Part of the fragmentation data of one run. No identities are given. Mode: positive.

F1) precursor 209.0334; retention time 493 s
84.9597 | 999
98.9866 | 77
102.9702 | 148
144.9906 | 119
163.0007 | 320
177.0114 | 45
177.0883 | 90
181.0087 | 42

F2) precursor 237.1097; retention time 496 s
84.9590 | 68
90.9760 | 51
123.0416 | 518
163.0007 | 64
165.0510 | 47
174.9533 | 176
188.9680 | 65
190.9500 | 53
190.9950 | 184
192.9641 | 593
204.9630 | 290
205.0102 | 112
206.9796 | 180
208.9594 | 185
218.9821 | 72
222.9745 | 763
223.9745 | 102
237.1073 | 999

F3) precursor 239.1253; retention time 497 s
56.9650 | 59
84.9597 | 271
155.0374 | 77
165.0883 | 72
167.0378 | 37
173.0477 | 60
176.9503 | 43
181.9171 | 77
194.9614 | 134
206.9623 | 57
207.0979 | 90
210.9530 | 36
211.0644 | 639
221.1154 | 64
224.9709 | 239
225.9399 | 37
229.0746 | 79
239.1276 | 999

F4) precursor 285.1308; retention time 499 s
84.9597 | 730
102.9701 | 80
123.0418 | 107
139.0372 | 63
155.0017 | 143
155.0377 | 85
173.0120 | 215
173.0444 | 57
197.0785 | 83
201.0440 | 79
225.0793 | 153
238.9442 | 113
242.9261 | 193
253.0740 | 999
256.8824 | 122
256.9518 | 55
271.0857 | 624
285.1306 | 958

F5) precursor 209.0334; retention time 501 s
84.9597 | 999
98.9867 | 75
102.9701 | 141
144.9904 | 140
162.9993 | 317
177.0117 | 47
177.0885 | 160
181.0096 | 41

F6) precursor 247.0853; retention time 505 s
84.9595 | 386
147.0331 | 112
158.9277 | 355
176.9370 | 154
182.9024 | 192
183.9121 | 86
184.9119 | 207
186.9257 | 102
191.0582 | 170
200.9479 | 127
204.9339 | 231
214.9601 | 81
218.9501 | 156
219.0268 | 111
229.0774 | 91
232.9269 | 594
233.0395 | 134
247.0829 | 999

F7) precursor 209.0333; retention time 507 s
84.9596 | 999
98.9865 | 71
102.9700 | 146
144.9904 | 122
163.0009 | 340
177.0105 | 55
181.0045 | 45

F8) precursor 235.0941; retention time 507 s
84.9589 | 60
100.9900 | 52
119.0005 | 59
145.0162 | 60
163.0278 | 215
177.0854 | 23
179.1054 | 49
181.0356 | 27
188.9684 | 22
189.0087 | 23
189.0434 | 213
190.9689 | 46
203.0202 | 23
207.0539 | 456
220.9032 | 24
220.9785 | 90
221.9768 | 52
235.0918 | 999

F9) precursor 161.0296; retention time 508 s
96.9377 | 235
113.0192 | 142
114.9484 | 165
115.0146 | 999
116.9659 | 96
117.0694 | 77
119.0186 | 75
127.0345 | 441
129.0303 | 878
130.9820 | 54
132.9580 | 257
133.0249 | 189
133.0648 | 50
146.9731 | 172
146.9932 | 262
147.0173 | 121
147.0410 | 91
159.0132 | 441

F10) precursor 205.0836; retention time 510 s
84.9596 | 33
96.9625 | 38
127.9560 | 23
144.9920 | 19
145.9664 | 66
158.9641 | 43
159.0142 | 29
163.0021 | 25
163.0323 | 107
163.9771 | 59
164.0400 | 400
165.0461 | 38
172.9843 | 31
176.9791 | 22
177.9562 | 124
190.9959 | 242
191.9709 | 105
205.0797 | 999

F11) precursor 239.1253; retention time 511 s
53.9028 | 24
84.9596 | 136
90.9762 | 36
123.0437 | 44
165.0889 | 75
176.9542 | 34
181.9165 | 44
194.9609 | 136
199.9297 | 48
206.9631 | 55
207.1005 | 78
208.9794 | 32
211.0596 | 36
221.1167 | 59
224.9733 | 214
239.1285 | 999

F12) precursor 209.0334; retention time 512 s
84.9596 | 999
98.9865 | 66
102.9701 | 158
120.9811 | 41
144.9908 | 130
163.0007 | 345
177.0083 | 51
181.0089 | 45

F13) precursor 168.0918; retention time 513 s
78.9498 | 47
88.9524 | 241
89.0708 | 58
106.9631 | 44
114.9708 | 107
128.9863 | 123
143.0020 | 72
155.0020 | 69
157.0177 | 999

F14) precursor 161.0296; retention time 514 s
88.0211 | 54
96.9375 | 216
103.9392 | 52
113.0186 | 152
114.9487 | 163
115.0145 | 999
116.9653 | 98
119.0152 | 88
127.0346 | 409
129.0303 | 873
130.9823 | 62
132.9579 | 238
133.0248 | 179
146.9729 | 188
146.9929 | 268
147.0184 | 124
147.0404 | 85
159.0131 | 358

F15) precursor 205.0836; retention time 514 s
84.9596 | 96
96.9626 | 91
127.9558 | 48
140.9524 | 48
144.9930 | 48
145.9666 | 176
158.9636 | 105
159.0144 | 76
163.0024 | 70
163.0323 | 81
163.9772 | 173
164.0403 | 757
172.9840 | 58
176.9789 | 60
177.9564 | 325
190.9962 | 633
191.9711 | 270
205.0797 | 999

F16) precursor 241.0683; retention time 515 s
55.9344 | 67
84.9595 | 131
159.0649 | 102
177.0883 | 70
181.0472 | 305
183.9121 | 999
183.9491 | 53
185.9273 | 78
196.9193 | 49
201.9229 | 563
203.9370 | 161
209.1154 | 246
213.0802 | 66
213.9217 | 70
219.9330 | 180
226.9510 | 111
227.9380 | 468
229.9186 | 147

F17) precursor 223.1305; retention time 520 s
84.9598 | 140
105.9352 | 38
127.9561 | 35
145.0659 | 51
145.9676 | 91
149.0235 | 33
149.9611 | 60
162.9970 | 41
163.0300 | 40
163.9779 | 100
177.9644 | 150
177.9952 | 42
181.9902 | 39
191.0253 | 48
191.9812 | 31
195.9795 | 47
208.9568 | 32
223.1322 | 999

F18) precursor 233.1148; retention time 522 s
84.9597 | 78
156.9920 | 55
171.0065 | 55
172.9516 | 86
173.0126 | 41
175.0014 | 121
175.0651 | 47
182.9028 | 44
186.9650 | 49
186.9990 | 46
187.0320 | 37
189.0163 | 208
201.0185 | 112
205.0089 | 293
218.9508 | 50
219.0284 | 676
219.0915 | 54
233.1131 | 999

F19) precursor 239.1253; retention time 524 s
84.9595 | 112
90.9763 | 48
123.0415 | 106
125.0205 | 58
165.0884 | 490
181.9152 | 65
188.9180 | 34
194.9609 | 125
199.9276 | 49
206.9618 | 53
207.0989 | 76
208.1303 | 94
208.9763 | 50
210.9560 | 41
221.1173 | 53
224.9707 | 260
226.0734 | 210
239.1291 | 999

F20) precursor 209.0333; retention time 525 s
84.9596 | 999
98.9866 | 70
102.9701 | 158
116.9994 | 44
144.9906 | 134
162.9992 | 339
177.0080 | 51
181.0067 | 41

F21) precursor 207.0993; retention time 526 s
73.0647 | 772
84.9597 | 323
98.9597 | 196
100.9916 | 82
102.9701 | 63
142.9488 | 110
146.9673 | 210
146.9951 | 72
160.9609 | 173
161.0110 | 60
164.9832 | 150
165.0078 | 145
166.0369 | 97
177.9544 | 66
178.9571 | 332
192.9670 | 247
193.0053 | 92
207.1017 | 999

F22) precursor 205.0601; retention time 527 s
84.9596 | 199
96.9625 | 182
127.9552 | 112
140.9523 | 104
144.9924 | 94
145.9664 | 337
158.9640 | 212
159.0142 | 132
159.9453 | 112
163.0025 | 178
163.0321 | 83
163.9773 | 327
164.0400 | 878
172.9855 | 139
176.9810 | 114
177.9563 | 653
190.9958 | 999
191.9709 | 570

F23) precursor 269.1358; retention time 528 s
84.9596 | 52
205.0054 | 22
206.9820 | 25
210.8982 | 26
222.9019 | 50
223.0137 | 231
224.0152 | 23
224.9944 | 54
237.0303 | 61
237.1093 | 22
240.9114 | 66
241.0238 | 229
241.0760 | 22
243.0072 | 31
251.0063 | 110
255.0383 | 43
256.9626 | 34
269.1371 | 999

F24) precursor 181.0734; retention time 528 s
72.9370 | 48
84.9596 | 176
86.9553 | 184
86.9645 | 89
88.9685 | 41
90.9480 | 64
98.9841 | 999
104.9632 | 216
118.9782 | 48
122.9739 | 76
127.0155 | 539
132.9023 | 71
132.9581 | 80
136.9884 | 51
150.9687 | 136
155.0468 | 213

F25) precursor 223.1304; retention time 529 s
84.9595 | 199
105.9346 | 48
127.9550 | 44
145.9669 | 116
149.0225 | 53
149.9606 | 78
162.9968 | 79
163.0284 | 75
163.9761 | 141
177.9638 | 231
177.9938 | 61
191.0231 | 61
191.1040 | 999
191.9809 | 41
192.1068 | 41
195.9768 | 71
208.9553 | 55
223.1327 | 930

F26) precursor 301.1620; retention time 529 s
228.9090 | 42
240.9854 | 50
268.9207 | 59
268.9855 | 48
269.1359 | 999
286.9303 | 135
301.1619 | 854

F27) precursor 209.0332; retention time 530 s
84.9597 | 999
98.9866 | 70
102.9701 | 155
144.9903 | 105
163.0008 | 314
177.0104 | 47
181.0062 | 40

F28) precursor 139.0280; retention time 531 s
74.0964 | 999
84.9594 | 175
88.9526 | 411
90.9524 | 83
96.0780 | 64
106.9630 | 64
111.0236 | 171
114.0888 | 161
125.0393 | 252

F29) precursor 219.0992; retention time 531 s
84.9591 | 22
156.9907 | 25
165.0482 | 145
172.9863 | 14
175.0013 | 43
177.0478 | 27
187.0000 | 72
190.9945 | 53
203.1414 | 14
205.0116 | 313
206.0124 | 20
219.0961 | 999

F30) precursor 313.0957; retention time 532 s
84.9596 | 744
102.9701 | 80
133.0653 | 97
151.0750 | 59
179.1067 | 319
235.0659 | 90
253.0737 | 45
263.0587 | 999
264.0619 | 51
281.0688 | 441
299.0798 | 176

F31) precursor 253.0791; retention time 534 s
84.9599 | 779
173.0815 | 440
181.0476 | 300
195.0645 | 546
196.9207 | 648
198.9280 | 255
203.9380 | 266
208.9575 | 343
212.9433 | 233
214.9284 | 497
223.0136 | 596
223.0905 | 386
224.9944 | 244
240.9331 | 999
241.0224 | 366
241.0540 | 269
241.9429 | 515
245.0183 | 355

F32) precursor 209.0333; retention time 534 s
84.9597 | 999
98.9867 | 65
102.9703 | 161
144.9906 | 130
163.0007 | 338
177.0105 | 52
191.1048 | 82

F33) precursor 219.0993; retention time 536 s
84.9594 | 72
165.0497 | 85
175.0014 | 188
178.0561 | 298
186.9998 | 159
190.9952 | 190
205.0116 | 999
206.0124 | 46
219.0962 | 695

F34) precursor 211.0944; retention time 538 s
73.0645 | 35
80.9468 | 34
84.9596 | 53
105.0329 | 65
132.9019 | 43
149.0613 | 123
150.9687 | 44
151.0321 | 32
151.1114 | 35
167.0538 | 39
179.0272 | 805
179.1024 | 143
180.0296 | 47
196.9957 | 44
197.0650 | 110
211.0929 | 999

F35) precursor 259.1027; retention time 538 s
73.0646 | 51
84.9597 | 93
101.0593 | 44
168.9256 | 56
171.0314 | 88
185.9270 | 48
186.9362 | 41
203.9385 | 97
209.0485 | 121
212.9460 | 89
213.9563 | 71
217.0915 | 86
227.0588 | 555
230.9568 | 100
231.1069 | 61
231.9720 | 70
245.0694 | 999

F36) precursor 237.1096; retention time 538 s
84.9598 | 114
90.9756 | 75
163.0005 | 86
174.9535 | 185
177.0897 | 157
188.9677 | 82
190.9491 | 82
190.9948 | 251
192.9643 | 564
204.9629 | 293
205.0092 | 141
206.9791 | 242
208.9589 | 182
218.9785 | 94
222.9737 | 835
223.0148 | 84
223.9728 | 84
237.1064 | 999

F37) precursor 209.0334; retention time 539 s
84.9597 | 999
98.9866 | 65
102.9701 | 151
144.9906 | 129
163.0007 | 334
177.0095 | 47
181.0060 | 42
191.1045 | 45

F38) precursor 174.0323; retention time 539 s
98.9594 | 152
114.9641 | 74
116.9660 | 58
117.9661 | 74
130.9821 | 53
131.9822 | 107
132.0808 | 91
132.9788 | 49
145.9975 | 73
157.9974 | 60
159.0151 | 111
160.0139 | 999
160.9646 | 41
161.0101 | 389
174.0317 | 54

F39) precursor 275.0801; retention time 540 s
73.0649 | 44
187.0046 | 99
211.0812 | 62
225.0207 | 80
229.0924 | 229
243.0334 | 126
247.1028 | 183
261.0430 | 999
262.0470 | 45

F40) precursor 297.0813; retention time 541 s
130.9820 | 75
209.0285 | 45
227.0389 | 89
233.0278 | 42
247.0431 | 70
251.0372 | 42
251.0888 | 142
265.0548 | 833
266.0556 | 56
283.0652 | 999
284.0668 | 76

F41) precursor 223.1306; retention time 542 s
84.9599 | 123
90.9472 | 50
105.9337 | 40
127.9554 | 44
145.9669 | 79
149.0225 | 53
149.9610 | 59
163.0279 | 52
163.9772 | 110
177.9645 | 143
191.0237 | 45
191.1041 | 999
192.1065 | 42
195.9771 | 47
223.1326 | 770

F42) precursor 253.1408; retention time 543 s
84.9596 | 461
90.9766 | 164
98.9841 | 416
123.0412 | 331
165.0886 | 999
190.9682 | 106
195.1001 | 98
206.9273 | 311
208.9769 | 434
220.9817 | 145
221.1150 | 171
224.9359 | 345
225.0131 | 125
225.0809 | 532
226.9901 | 119
238.9446 | 292
238.9912 | 338
243.0196 | 161

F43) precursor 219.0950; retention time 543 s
84.9597 | 65
156.9910 | 49
165.0481 | 999
175.0014 | 177
177.0485 | 42
187.0005 | 165
190.9942 | 171
205.0113 | 997
206.0128 | 41
219.0958 | 949

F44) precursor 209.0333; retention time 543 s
84.9596 | 999
98.9866 | 61
102.9701 | 159
144.9902 | 109
162.9989 | 325
177.0085 | 50
181.0077 | 40

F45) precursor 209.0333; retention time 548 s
84.9596 | 999
98.9866 | 65
102.9701 | 150
144.9907 | 117
163.0006 | 329
177.0086 | 46
181.0069 | 41

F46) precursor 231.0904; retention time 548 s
56.9652 | 235
84.9598 | 919
129.0234 | 108
147.0328 | 225
173.0070 | 199
183.9130 | 137
184.9703 | 169
185.0057 | 150
187.0210 | 223
198.9854 | 610
199.0228 | 355
199.0658 | 102
201.9232 | 113
203.0177 | 492
203.0972 | 193
217.0321 | 999
217.9538 | 100
221.1050 | 278

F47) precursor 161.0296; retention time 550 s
96.9375 | 209
113.0188 | 141
114.9479 | 166
115.0144 | 999
116.9659 | 78
119.0183 | 53
119.0317 | 53
127.0345 | 438
129.0301 | 953
130.9814 | 56
132.9579 | 229
133.0249 | 190
133.0644 | 69
146.9737 | 180
146.9937 | 212
147.0186 | 108
147.0459 | 105
159.0131 | 314

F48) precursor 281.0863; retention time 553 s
84.9596 | 40
119.0857 | 42
130.9819 | 86
234.9502 | 48
235.0439 | 95
235.0930 | 84
238.9522 | 44
248.9687 | 114
249.0575 | 96
253.0565 | 44
267.0702 | 999
268.0707 | 102
281.0859 | 114

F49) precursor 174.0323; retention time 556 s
98.9594 | 163
114.9639 | 79
116.9661 | 52
117.9658 | 71
130.9823 | 51
131.9815 | 102
132.0809 | 92
132.9782 | 44
145.9978 | 66
157.9979 | 62
159.0150 | 115
160.0139 | 999
160.9647 | 42
161.0102 | 366
174.0322 | 56

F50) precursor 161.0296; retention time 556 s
96.9377 | 204
103.9393 | 42
113.0188 | 162
114.9484 | 135
115.0147 | 999
116.9650 | 81
119.0185 | 63
127.0347 | 456
129.0303 | 928
130.9818 | 42
132.9583 | 215
133.0248 | 193
133.0641 | 59
146.9732 | 154
146.9932 | 185
147.0187 | 108
147.0411 | 99
159.0136 | 291

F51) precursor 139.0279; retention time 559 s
74.0962 | 999
84.9594 | 225
88.9525 | 504
90.9523 | 71
93.0131 | 60
93.0693 | 45
95.0854 | 50
96.0779 | 58
97.0651 | 49
102.9699 | 63
106.9627 | 103
111.0231 | 267
114.0888 | 184
120.9623 | 49
121.0402 | 77
121.1019 | 51
125.0391 | 419

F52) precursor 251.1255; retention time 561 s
84.9595 | 60
98.9844 | 190
123.0414 | 52
153.0527 | 56
174.9536 | 59
188.9694 | 353
192.9634 | 131
204.9647 | 67
205.0119 | 166
206.9798 | 863
207.9800 | 62
218.9808 | 372
220.9949 | 72
223.0146 | 79
236.9909 | 658
237.9917 | 65
241.0240 | 61
251.1254 | 999

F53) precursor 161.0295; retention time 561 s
96.9376 | 205
103.9398 | 51
113.0189 | 147
114.9484 | 138
115.0145 | 999
116.9656 | 80
119.0160 | 82
127.0346 | 424
129.0303 | 920
130.9816 | 46
132.9581 | 232
133.0251 | 185
133.0619 | 48
146.9731 | 173
146.9930 | 153
147.0178 | 116
147.0408 | 107
159.0131 | 261

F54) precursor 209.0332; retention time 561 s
84.9596 | 999
98.9864 | 66
102.9700 | 142
144.9904 | 129
162.9990 | 296
177.0085 | 43

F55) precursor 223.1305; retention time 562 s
84.9598 | 161
90.9479 | 49
105.9354 | 57
127.9556 | 53
145.9666 | 127
149.9615 | 67
162.9945 | 72
163.0289 | 74
163.9764 | 165
165.0898 | 47
167.9724 | 49
177.9644 | 220
178.0013 | 85
181.9892 | 45
191.0241 | 82
191.1040 | 354
195.9779 | 62
223.1321 | 999

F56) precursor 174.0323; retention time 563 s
98.9594 | 165
114.9641 | 79
116.9661 | 59
117.9660 | 68
130.9818 | 53
131.9815 | 100
132.0808 | 94
132.9780 | 52
145.9978 | 69
157.9984 | 62
159.0151 | 117
160.0140 | 999
160.9647 | 50
161.0103 | 412
174.0318 | 55

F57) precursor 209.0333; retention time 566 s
84.9597 | 999
98.9867 | 72
102.9702 | 151
144.9906 | 124
162.9991 | 312
177.0081 | 51

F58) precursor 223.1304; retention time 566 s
84.9597 | 229
90.9472 | 65
105.9346 | 63
127.9570 | 89
145.9658 | 170
149.0243 | 58
149.9615 | 106
162.9957 | 74
163.0294 | 78
163.9771 | 184
165.0895 | 71
177.9643 | 222
177.9950 | 87
191.0235 | 86
191.1040 | 361
195.9771 | 53
208.9576 | 58
223.1323 | 999

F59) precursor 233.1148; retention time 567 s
84.9597 | 32
136.9303 | 32
154.9406 | 35
156.9916 | 29
171.0063 | 52
172.9512 | 52
175.0008 | 85
186.9651 | 30
186.9999 | 46
187.0309 | 31
189.0177 | 158
190.9576 | 33
200.9812 | 26
201.0202 | 89
204.9677 | 28
205.0094 | 244
219.0277 | 504
233.1168 | 999

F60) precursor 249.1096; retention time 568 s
84.9596 | 527
123.0420 | 233
165.0481 | 368
174.8987 | 237
186.9762 | 211
192.9109 | 289
202.8949 | 408
203.0221 | 531
204.9849 | 691
205.9840 | 384
216.9894 | 271
217.9829 | 277
220.9062 | 999
221.0301 | 226
234.9545 | 518
235.0006 | 445
235.0893 | 241
235.9949 | 294

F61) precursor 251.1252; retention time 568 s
84.9595 | 57
98.9840 | 245
174.9550 | 41
176.9698 | 40
188.9691 | 374
192.9632 | 141
204.9655 | 62
205.0115 | 162
206.9796 | 999
207.9806 | 79
218.9804 | 387
220.9955 | 92
222.9725 | 82
236.9904 | 674
237.9884 | 57
251.1255 | 634

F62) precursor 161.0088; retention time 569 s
88.0218 | 50
96.9375 | 204
113.0189 | 140
114.9486 | 130
115.0145 | 999
116.9657 | 70
119.0186 | 62
127.0345 | 428
129.0302 | 931
130.9822 | 41
132.9584 | 246
133.0249 | 212
133.0636 | 57
146.9735 | 175
146.9935 | 141
147.0184 | 93
147.0411 | 90
159.0132 | 275

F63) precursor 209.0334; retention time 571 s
84.9596 | 999
98.9866 | 62
102.9702 | 153
144.9905 | 107
162.9988 | 305
177.0090 | 49
181.0071 | 40

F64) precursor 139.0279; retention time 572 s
74.0964 | 999
74.9305 | 46
84.9598 | 184
88.9525 | 409
90.9522 | 67
93.0122 | 42
96.0785 | 63
97.0642 | 67
102.9700 | 45
106.9628 | 55
111.0235 | 214
114.0887 | 166
121.0406 | 62
125.0391 | 359

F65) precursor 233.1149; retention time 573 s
84.9599 | 43
171.0070 | 32
172.9519 | 57
173.0134 | 26
175.0000 | 81
182.9036 | 25
186.9671 | 30
187.0005 | 31
187.0326 | 29
189.0171 | 161
190.9953 | 22
200.9822 | 26
201.0187 | 98
201.0727 | 22
205.0085 | 195
219.0278 | 484
219.0727 | 27
233.1145 | 999

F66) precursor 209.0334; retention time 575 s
84.9597 | 999
98.9866 | 68
102.9703 | 168
144.9904 | 118
162.9991 | 330
177.0086 | 57
181.0070 | 41

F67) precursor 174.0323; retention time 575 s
81.9449 | 44
98.9594 | 158
114.9641 | 77
116.9664 | 57
117.9661 | 70
130.9815 | 44
131.9827 | 110
132.0807 | 97
145.9980 | 63
157.9978 | 69
159.0151 | 109
160.0141 | 999
160.9646 | 51
161.0101 | 410
174.0323 | 62

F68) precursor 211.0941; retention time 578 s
80.9476 | 112
84.9596 | 170
86.9550 | 83
104.9637 | 49
107.0863 | 50
123.0418 | 69
123.0809 | 73
132.9026 | 93
132.9577 | 94
147.1147 | 49
150.9689 | 130
151.1123 | 95
153.0909 | 46
178.8994 | 46
179.1042 | 89
193.1229 | 85
196.9980 | 90
211.0924 | 999

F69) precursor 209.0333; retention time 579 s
84.9596 | 999
98.9865 | 68
102.9701 | 154
120.9805 | 42
144.9906 | 103
162.9991 | 305
177.0090 | 53

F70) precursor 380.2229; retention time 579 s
136.1048 | 51
137.1122 | 115
148.1045 | 126
149.1000 | 318
150.0842 | 311
150.1076 | 447
151.0904 | 304
162.1089 | 41
174.0850 | 110
191.0876 | 43
192.0957 | 999
193.1016 | 866
219.1067 | 69
220.1107 | 42
222.1278 | 165
333.2157 | 43

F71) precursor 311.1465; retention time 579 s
84.9594 | 81
123.0238 | 48
123.0411 | 277
137.0567 | 99
181.0871 | 82
197.0796 | 55
226.8927 | 72
232.9290 | 95
237.1096 | 254
264.8739 | 149
311.1426 | 999

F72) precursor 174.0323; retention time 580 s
81.9450 | 44
98.9594 | 177
114.9644 | 83
116.9662 | 58
117.9665 | 74
130.9820 | 52
131.9827 | 103
132.0809 | 102
132.9795 | 46
145.9976 | 64
157.9983 | 68
159.0152 | 109
160.0141 | 999
160.9645 | 50
161.0104 | 387
174.0317 | 56

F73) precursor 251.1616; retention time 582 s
84.9597 | 45
98.9843 | 223
174.9544 | 88
188.9693 | 369
191.0599 | 143
192.9642 | 125
204.9655 | 57
205.0123 | 167
206.9795 | 999
207.9811 | 95
218.9803 | 364
220.9947 | 87
222.9758 | 53
236.9907 | 665
237.9927 | 74

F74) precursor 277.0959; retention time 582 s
56.9651 | 180
84.9597 | 999
102.9705 | 171
175.0642 | 153
199.0644 | 594
203.0598 | 330
217.0747 | 980
221.0702 | 139
227.0589 | 168
230.9115 | 175
231.0479 | 371
235.0840 | 248
245.0677 | 736
248.9348 | 238
249.0629 | 167
262.9260 | 225
262.9821 | 277
263.0791 | 579

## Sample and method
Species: Mus musculus
Instrument: Q Exactive HF
Sample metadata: material: pancreatic islets
Project: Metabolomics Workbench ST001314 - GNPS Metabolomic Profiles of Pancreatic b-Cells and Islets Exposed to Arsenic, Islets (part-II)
